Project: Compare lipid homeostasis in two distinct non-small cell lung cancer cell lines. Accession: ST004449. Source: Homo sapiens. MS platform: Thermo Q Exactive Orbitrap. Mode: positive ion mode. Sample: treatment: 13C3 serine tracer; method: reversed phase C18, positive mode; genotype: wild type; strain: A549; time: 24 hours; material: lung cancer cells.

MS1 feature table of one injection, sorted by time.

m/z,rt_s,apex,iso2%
494.3602,573,1.7e6,-
360.3236,573,8.4e5,-
358.3079,573,5.7e5,-
336.3258,573,5.7e5,-
516.3422,573,4.4e5,-
538.3240,573,2.4e5,-
365.3195,573,3.0e5,-
901.5455,575,2.2e5,24
709.6813,576,8.4e5,14
393.2980,576,2.7e5,-
441.3336,577,1.4e6,4
389.3621,577,1.2e6,-
411.3445,577,1.0e6,-
751.6319,577,7.1e5,14
788.6989,577,4.1e5,13
383.3304,578,9.1e5,-
453.2580,579,2.0e5,-
803.5427,580,1.9e6,15
429.2395,580,1.7e6,8
495.2688,580,1.0e6,8
254.2839,580,4.9e5,-
445.2770,580,4.5e5,-
261.1482,580,3.5e5,-
436.3406,580,2.7e5,-
577.2715,580,2.3e5,-
423.2951,580,3.4e5,-
423.0633,581,1.8e5,-
783.5739,582,1.1e6,15
700.6062,582,5.8e5,-
600.5194,582,3.8e5,-
760.5129,582,1.9e5,-
388.3418,583,8.9e5,-
416.3728,583,3.3e5,-
721.5846,583,2.3e5,-
241.1795,584,2.1e6,-
763.6053,584,1.7e6,13
409.2706,584,1.5e6,7
475.3002,584,6.0e5,-
746.5330,584,4.4e5,-
385.3464,584,1.9e5,-
311.2575,585,2.1e5,-
427.3543,587,7.6e5,-
387.3618,587,4.1e5,-
552.4832,589,2.7e6,6
365.2447,589,2.5e5,-
571.2241,589,2.2e5,-
360.2894,589,1.8e5,-
401.3410,590,1.3e6,-
423.3228,590,9.4e5,-
399.3254,590,7.5e5,-
469.3861,590,5.0e5,-
447.4040,591,2.1e6,5
464.4307,591,7.9e5,-
788.5243,591,7.4e5,12
568.5296,591,2.5e5,-
1027.6533,592,5.5e5,-
742.5464,592,1.9e5,-
740.8554,593,3.7e5,-
722.5328,593,2.8e5,-
1356.8005,593,1.9e6,59
700.8849,593,1.6e6,-
711.8759,593,1.0e6,-
689.8938,593,7.3e5,-
319.2627,593,3.8e5,-
1338.7902,593,2.9e5,48
580.4333,593,2.8e5,-
341.2445,593,2.6e5,-
381.0789,593,2.5e5,-
366.1389,593,1.9e5,-
657.2344,593,1.8e5,-
383.3303,594,2.0e6,-
1378.7826,594,1.5e6,62
678.9032,594,1.3e6,-
680.8877,594,9.9e5,-
669.8979,594,8.2e5,-
1065.7049,594,5.0e5,54
292.1023,594,5.0e5,-
1047.6942,594,4.2e5,49
1135.7102,594,3.7e5,50
204.0866,594,2.2e5,-
884.5436,595,2.7e6,18
911.4808,595,2.1e6,15
365.3197,595,8.4e5,60
849.5065,595,7.6e5,-
969.4393,595,4.5e5,42
491.4303,595,4.3e5,-
682.5618,595,3.0e5,-
1031.4321,595,1.9e5,-
508.4568,596,1.8e6,5
595.2805,596,8.7e5,-
600.2360,596,3.4e5,-
425.2656,596,2.0e5,-
274.0918,597,7.6e5,-
520.5083,597,3.2e5,-
337.2732,597,3.1e5,-
844.6141,597,2.6e5,46
700.5715,597,2.2e5,-
865.4990,597,2.2e5,-
1156.7382,598,7.8e5,21
749.5442,598,7.3e5,-
